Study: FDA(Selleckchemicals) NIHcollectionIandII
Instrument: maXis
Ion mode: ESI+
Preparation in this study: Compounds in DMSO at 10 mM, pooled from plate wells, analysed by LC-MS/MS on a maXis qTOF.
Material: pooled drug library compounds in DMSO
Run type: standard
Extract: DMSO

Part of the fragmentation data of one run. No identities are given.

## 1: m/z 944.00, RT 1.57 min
{"x": [452.83, 552.80, 576.69, 717.75, 784.67, 827.63, 828.73, 942.16, 943.99, 944.12],
 "ab": [5, 6, 7, 5, 6, 8, 5, 5, 100, 11]}

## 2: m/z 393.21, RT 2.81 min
{"x": [167.03, 180.03, 180.14, 190.30, 301.19, 305.11, 316.21, 336.70, 393.17, 393.21],
 "ab": [6, 7, 11, 7, 6, 6, 8, 7, 6, 100]}

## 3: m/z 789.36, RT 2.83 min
{"x": [311.19, 338.18, 339.19, 340.19, 356.20, 474.16, 475.16, 623.31, 653.39, 789.37],
 "ab": [3, 100, 19, 6, 3, 59, 18, 3, 4, 4]}

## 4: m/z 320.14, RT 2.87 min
{"x": [203.06, 205.08, 219.09, 233.11, 234.11, 276.15, 277.16, 302.13, 318.21, 320.14],
 "ab": [4, 6, 7, 26, 6, 22, 5, 5, 4, 100]}

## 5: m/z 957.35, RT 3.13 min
{"x": [355.41, 428.02, 482.18, 485.67, 498.15, 499.15, 500.16, 501.16, 502.11, 502.16],
 "ab": [1, 1, 2, 1, 100, 28, 14, 4, 2, 2]}

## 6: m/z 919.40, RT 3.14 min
{"x": [443.17, 444.17, 460.20, 461.19, 462.19, 463.19, 482.18, 789.97, 790.98, 919.38],
 "ab": [25, 3, 100, 44, 22, 4, 6, 5, 4, 6]}

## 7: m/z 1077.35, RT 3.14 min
{"x": [170.40, 482.18, 483.18, 484.18, 618.15, 619.16, 620.16, 625.28, 941.36, 942.38],
 "ab": [2, 100, 30, 6, 53, 15, 4, 5, 6, 4]}

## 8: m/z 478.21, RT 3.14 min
{"x": [199.09, 241.06, 282.12, 390.20, 443.17, 444.17, 460.20, 461.19, 462.19, 463.19],
 "ab": [18, 7, 7, 5, 33, 10, 100, 81, 17, 5]}

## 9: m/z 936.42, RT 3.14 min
{"x": [443.17, 460.20, 461.19, 477.23, 482.18, 483.18],
 "ab": [1, 14, 4, 2, 100, 17]}

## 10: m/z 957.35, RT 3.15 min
{"x": [212.91, 273.82, 385.83, 443.79, 482.17, 498.15, 499.15, 500.15, 501.15, 610.84],
 "ab": [5, 4, 4, 5, 11, 100, 30, 11, 7, 5]}

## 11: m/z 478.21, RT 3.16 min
{"x": [134.07, 199.09, 241.06, 341.07, 390.21, 443.17, 444.18, 460.20, 461.18, 478.21],
 "ab": [8, 12, 21, 8, 10, 42, 10, 100, 40, 8]}

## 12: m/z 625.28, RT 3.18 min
{"x": [190.09, 195.07, 395.19, 396.20, 428.16, 575.24, 607.26, 608.25, 623.26, 625.27],
 "ab": [13, 43, 37, 14, 13, 10, 28, 13, 12, 100]}

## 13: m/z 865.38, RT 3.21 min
{"x": [212.11, 233.83, 241.65, 283.55, 375.22, 406.18, 407.19, 408.19, 536.08, 548.07],
 "ab": [9, 8, 9, 9, 8, 100, 32, 16, 9, 12]}

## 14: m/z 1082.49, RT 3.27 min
{"x": [162.10, 174.09, 195.06, 397.21, 494.97, 542.58, 609.28, 610.28, 611.28, 1082.47],
 "ab": [4, 4, 5, 14, 3, 4, 100, 45, 10, 6]}

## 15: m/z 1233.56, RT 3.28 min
{"x": [381.18, 396.21, 413.21, 607.28, 608.27, 609.28, 625.27, 626.28, 627.28, 631.26],
 "ab": [7, 5, 7, 6, 9, 12, 100, 42, 9, 25]}

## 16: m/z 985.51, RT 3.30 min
{"x": [183.94, 271.35, 305.95, 360.23, 377.23, 378.23, 379.28, 387.17, 501.22, 631.26],
 "ab": [8, 8, 7, 7, 100, 21, 7, 13, 7, 26]}

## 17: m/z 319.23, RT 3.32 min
{"x": [119.09, 129.07, 133.11, 161.13, 173.13, 203.14, 283.20, 301.22, 302.22, 319.23],
 "ab": [13, 14, 11, 12, 11, 16, 21, 100, 18, 23]}

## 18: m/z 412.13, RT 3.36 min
{"x": [102.65, 124.60, 126.39, 149.03, 150.04, 167.04, 286.09, 346.66, 390.14, 412.13],
 "ab": [4, 4, 4, 22, 3, 5, 6, 4, 6, 100]}

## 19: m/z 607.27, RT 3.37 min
{"x": [195.07, 227.12, 265.14, 363.17, 395.20, 396.20, 397.20, 573.22, 591.24, 607.26],
 "ab": [13, 4, 4, 10, 60, 19, 3, 3, 3, 100]}

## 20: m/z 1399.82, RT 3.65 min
{"x": [702.39, 703.40, 704.40, 705.40, 719.38, 720.41, 721.41, 722.41, 723.42, 724.38],
 "ab": [100, 45, 9, 5, 4, 58, 32, 7, 4, 9]}

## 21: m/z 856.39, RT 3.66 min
{"x": [635.35, 636.35, 702.40, 703.40, 704.39, 720.41, 721.41, 722.41, 724.38, 724.46],
 "ab": [16, 15, 91, 36, 14, 100, 66, 17, 13, 9]}

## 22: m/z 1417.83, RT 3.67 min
{"x": [575.14, 592.85, 702.39, 703.40, 704.39, 718.38, 720.41, 721.41, 722.41, 1417.83],
 "ab": [3, 3, 23, 14, 4, 3, 100, 49, 13, 13]}

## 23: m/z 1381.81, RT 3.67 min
{"x": [702.39, 703.05, 703.40, 704.40, 705.41, 721.42, 723.51, 725.42, 1194.71, 1381.75],
 "ab": [100, 3, 37, 11, 3, 5, 3, 2, 3, 4]}

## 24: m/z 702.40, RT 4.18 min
{"x": [70.63, 103.62, 172.99, 239.13, 395.19, 430.90, 454.89, 618.34, 694.72, 702.39],
 "ab": [4, 4, 5, 4, 4, 4, 4, 8, 4, 100]}

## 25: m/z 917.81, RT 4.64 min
{"x": [158.97, 371.01, 565.99, 569.88, 677.96, 678.00, 790.00, 790.97, 803.39, 870.75],
 "ab": [26, 22, 18, 18, 36, 40, 100, 18, 18, 19]}

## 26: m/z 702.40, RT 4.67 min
{"x": [158.96, 206.55, 212.13, 369.74, 457.29, 504.29, 536.28, 589.34, 617.33, 702.39],
 "ab": [5, 2, 2, 2, 4, 2, 3, 3, 3, 100]}

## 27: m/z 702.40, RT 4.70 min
{"x": [344.19, 430.92, 504.30, 536.27, 573.34, 589.35, 684.38, 686.40, 695.61, 702.39],
 "ab": [7, 3, 3, 2, 3, 5, 3, 3, 3, 100]}

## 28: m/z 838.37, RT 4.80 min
{"x": [327.05, 351.25, 441.19, 701.85, 702.39, 703.40, 704.40, 704.59, 706.68, 838.36],
 "ab": [4, 4, 4, 4, 100, 46, 14, 4, 5, 5]}

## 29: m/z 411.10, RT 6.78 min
{"x": [155.00, 163.58, 187.06, 204.53, 228.06, 301.13, 313.21, 387.24, 393.91, 411.10],
 "ab": [8, 8, 9, 9, 8, 12, 8, 10, 8, 100]}

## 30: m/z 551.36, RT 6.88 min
{"x": [136.31, 208.36, 259.11, 293.05, 365.73, 432.93, 451.26, 526.98, 538.50, 551.36],
 "ab": [7, 8, 7, 8, 7, 7, 7, 8, 9, 100]}

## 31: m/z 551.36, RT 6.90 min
{"x": [124.96, 135.01, 203.50, 215.09, 277.21, 344.17, 511.99, 526.97, 536.99, 551.35],
 "ab": [7, 6, 6, 12, 7, 8, 9, 7, 7, 100]}

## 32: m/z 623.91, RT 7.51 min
{"x": [401.27, 497.80, 520.99, 564.86, 571.34, 615.40, 620.91, 621.91, 623.91, 624.27],
 "ab": [8, 9, 7, 8, 7, 13, 14, 8, 100, 8]}

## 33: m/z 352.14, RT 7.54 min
{"x": [153.31, 281.08, 294.05, 298.05, 309.08, 324.11, 325.10, 326.10, 331.31, 352.14],
 "ab": [12, 12, 15, 12, 12, 70, 37, 13, 11, 100]}

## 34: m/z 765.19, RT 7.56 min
{"x": [308.07, 432.07, 433.07, 434.07, 435.07, 436.06, 442.06, 444.06, 578.88, 765.19],
 "ab": [28, 95, 32, 59, 14, 12, 29, 31, 15, 100]}

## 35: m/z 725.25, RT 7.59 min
{"x": [281.18, 321.96, 328.88, 356.19, 373.03, 374.12, 375.12, 376.12, 392.13, 393.13],
 "ab": [2, 2, 2, 2, 2, 100, 28, 10, 20, 8]}

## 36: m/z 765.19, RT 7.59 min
{"x": [336.10, 404.04, 414.04, 432.07, 433.07, 434.07, 435.07, 442.06, 444.06, 765.19],
 "ab": [11, 9, 8, 100, 27, 43, 15, 24, 9, 94]}

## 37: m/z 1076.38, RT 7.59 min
{"x": [374.12, 375.12, 376.12, 377.12, 392.13, 393.13, 725.25, 726.25, 727.25, 728.25],
 "ab": [100, 26, 5, 1, 15, 5, 25, 14, 7, 1]}

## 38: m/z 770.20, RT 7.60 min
{"x": [432.07, 433.07, 434.06, 435.07, 442.06, 443.06, 584.77, 766.19, 767.19, 768.19],
 "ab": [22, 24, 89, 27, 27, 16, 21, 22, 100, 52]}

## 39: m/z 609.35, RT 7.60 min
{"x": [203.03, 374.70, 393.05, 478.83, 479.35, 511.88, 532.40, 549.36, 562.36, 609.34],
 "ab": [6, 6, 6, 6, 7, 6, 6, 9, 6, 100]}

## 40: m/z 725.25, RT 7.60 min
{"x": [371.15, 374.04, 374.12, 375.12, 376.12, 377.12, 392.04, 392.13, 393.13, 394.12],
 "ab": [1, 2, 100, 27, 7, 2, 1, 11, 2, 2]}

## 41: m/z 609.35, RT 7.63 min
{"x": [100.11, 156.14, 205.61, 260.16, 327.75, 493.32, 500.83, 556.38, 609.34, 609.46],
 "ab": [9, 4, 3, 3, 3, 3, 3, 3, 100, 3]}

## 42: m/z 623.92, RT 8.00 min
{"x": [564.85, 565.35, 567.87, 568.87, 613.43, 620.90, 621.40, 621.90, 622.40, 623.91],
 "ab": [4, 4, 9, 4, 4, 20, 19, 9, 4, 100]}

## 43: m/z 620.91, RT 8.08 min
{"x": [294.96, 564.85, 565.37, 567.87, 568.34, 568.38, 568.88, 612.92, 613.92, 620.90],
 "ab": [29, 100, 35, 42, 41, 27, 29, 33, 42, 84]}

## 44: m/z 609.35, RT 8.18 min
{"x": [222.02, 225.17, 436.80, 465.31, 492.84, 549.37, 556.38, 556.87, 561.37, 591.40],
 "ab": [52, 51, 51, 60, 58, 100, 75, 88, 51, 60]}

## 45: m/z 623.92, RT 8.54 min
{"x": [543.11, 567.86, 568.37, 568.86, 573.66, 615.41, 620.90, 621.41, 621.91, 623.91],
 "ab": [4, 6, 5, 5, 4, 4, 9, 7, 11, 100]}

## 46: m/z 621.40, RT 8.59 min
{"x": [265.14, 306.09, 329.23, 340.89, 365.74, 488.31, 564.85, 565.38, 572.86, 619.27],
 "ab": [95, 86, 78, 92, 65, 83, 71, 100, 86, 70]}

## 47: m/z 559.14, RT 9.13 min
{"x": [224.06, 301.21, 301.32, 523.90, 539.26, 555.83, 559.00, 559.13, 559.39, 559.52],
 "ab": [9, 12, 10, 10, 10, 10, 10, 100, 20, 11]}

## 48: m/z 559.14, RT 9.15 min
{"x": [135.00, 146.11, 220.93, 232.13, 257.25, 288.92, 440.25, 489.30, 559.13, 559.38],
 "ab": [11, 8, 9, 12, 9, 15, 10, 12, 100, 11]}

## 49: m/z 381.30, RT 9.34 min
{"x": [154.21, 158.97, 195.14, 248.03, 283.84, 338.34, 341.28, 354.71, 381.30, 381.70],
 "ab": [4, 5, 4, 4, 4, 4, 4, 4, 100, 5]}

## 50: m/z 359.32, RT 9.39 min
{"x": [109.10, 155.18, 155.29, 249.25, 250.26, 267.27, 269.28, 285.28, 341.31, 342.31],
 "ab": [14, 15, 10, 18, 11, 85, 13, 13, 100, 30]}

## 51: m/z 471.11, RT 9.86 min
{"x": [65.86, 116.05, 172.12, 183.35, 268.03, 286.04, 309.05, 358.50, 469.32, 471.11],
 "ab": [7, 28, 41, 6, 8, 8, 6, 5, 6, 100]}

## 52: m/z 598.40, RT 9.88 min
{"x": [281.17, 311.44, 336.25, 362.93, 532.48, 595.90, 596.36, 598.25, 598.33, 598.39],
 "ab": [7, 6, 6, 7, 7, 6, 9, 6, 8, 100]}

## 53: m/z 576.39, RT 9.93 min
{"x": [314.26, 314.75, 351.20, 411.36, 508.15, 565.89, 573.41, 573.92, 574.40, 576.38],
 "ab": [6, 7, 6, 6, 8, 6, 6, 11, 8, 100]}

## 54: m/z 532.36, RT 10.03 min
{"x": [232.91, 257.51, 285.08, 307.11, 321.15, 329.26, 465.23, 522.86, 530.41, 532.36],
 "ab": [8, 7, 10, 8, 7, 7, 11, 9, 9, 100]}

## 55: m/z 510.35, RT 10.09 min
{"x": [139.56, 188.09, 254.14, 371.15, 373.72, 481.27, 501.73, 508.36, 508.59, 510.35],
 "ab": [5, 5, 6, 5, 9, 5, 5, 8, 8, 100]}

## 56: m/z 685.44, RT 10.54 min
{"x": [140.96, 171.34, 200.96, 226.95, 278.27, 469.21, 493.36, 551.32, 670.45, 685.43],
 "ab": [9, 12, 11, 24, 13, 10, 9, 9, 9, 100]}

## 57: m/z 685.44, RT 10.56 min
{"x": [294.93, 412.92, 429.47, 465.22, 478.85, 605.28, 631.03, 653.96, 683.42, 685.44],
 "ab": [6, 7, 6, 7, 7, 6, 7, 6, 9, 100]}

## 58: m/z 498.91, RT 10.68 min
{"x": [49.91, 158.96, 226.95, 227.95, 242.84, 294.94, 430.92, 496.31, 496.83, 497.29],
 "ab": [8, 23, 100, 12, 8, 21, 8, 12, 8, 8]}

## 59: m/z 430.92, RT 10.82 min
{"x": [75.91, 154.47, 158.96, 159.97, 205.09, 210.46, 226.95, 232.92, 294.94, 428.22],
 "ab": [10, 7, 41, 10, 8, 7, 100, 8, 13, 8]}

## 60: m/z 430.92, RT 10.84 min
{"x": [93.55, 149.52, 158.96, 189.14, 204.35, 226.95, 294.94, 330.24, 428.31, 429.32],
 "ab": [7, 7, 36, 8, 7, 100, 14, 7, 9, 7]}

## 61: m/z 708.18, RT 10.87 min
{"x": [158.96, 226.95, 260.91, 495.27, 551.33, 572.84, 607.44, 706.49, 708.17, 708.50],
 "ab": [26, 25, 12, 15, 12, 13, 12, 22, 100, 17]}

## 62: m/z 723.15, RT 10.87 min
{"x": [226.95, 270.98, 381.92, 447.90, 684.34, 685.43, 686.44, 719.44, 721.46, 723.14],
 "ab": [17, 13, 7, 9, 8, 100, 32, 8, 9, 21]}

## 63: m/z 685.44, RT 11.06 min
{"x": [95.09, 226.95, 248.93, 301.21, 379.91, 531.46, 634.90, 644.87, 685.43, 685.55],
 "ab": [9, 8, 9, 8, 9, 8, 8, 9, 100, 8]}

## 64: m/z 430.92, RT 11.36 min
{"x": [79.98, 90.98, 158.96, 202.22, 219.24, 226.95, 294.94, 362.93, 364.88, 428.23],
 "ab": [8, 8, 33, 7, 7, 100, 19, 10, 8, 7]}

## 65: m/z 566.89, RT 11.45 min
{"x": [120.37, 158.97, 170.73, 202.80, 226.95, 294.94, 362.93, 430.91, 511.29, 565.31],
 "ab": [9, 35, 9, 9, 100, 28, 71, 23, 8, 11]}

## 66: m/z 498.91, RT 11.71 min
{"x": [65.91, 158.96, 165.19, 180.73, 185.13, 226.95, 294.94, 362.92, 395.18, 497.39],
 "ab": [10, 21, 9, 10, 9, 100, 17, 26, 9, 14]}

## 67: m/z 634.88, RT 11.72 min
{"x": [158.96, 226.95, 229.10, 294.94, 362.93, 430.92, 498.90, 566.91, 603.34, 631.44],
 "ab": [63, 100, 9, 17, 58, 47, 21, 13, 10, 9]}

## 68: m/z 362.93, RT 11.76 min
{"x": [158.96, 159.97, 226.95, 261.01, 294.94, 303.16, 360.17, 363.13, 363.24, 363.28],
 "ab": [81, 11, 100, 8, 20, 8, 8, 10, 11, 12]}

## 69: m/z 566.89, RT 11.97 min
{"x": [49.92, 57.72, 135.00, 158.96, 226.95, 294.94, 337.61, 362.93, 430.92, 563.35],
 "ab": [7, 8, 7, 34, 100, 29, 7, 48, 26, 13]}

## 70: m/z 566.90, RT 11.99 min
{"x": [158.97, 159.97, 182.76, 226.95, 227.96, 294.94, 362.93, 430.91, 498.90, 515.92],
 "ab": [23, 7, 5, 100, 12, 26, 29, 24, 10, 5]}

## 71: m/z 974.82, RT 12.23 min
{"x": [158.96, 174.94, 226.95, 362.93, 430.92, 566.89, 634.87, 702.87, 770.86, 906.83],
 "ab": [17, 11, 100, 29, 16, 22, 14, 19, 20, 14]}
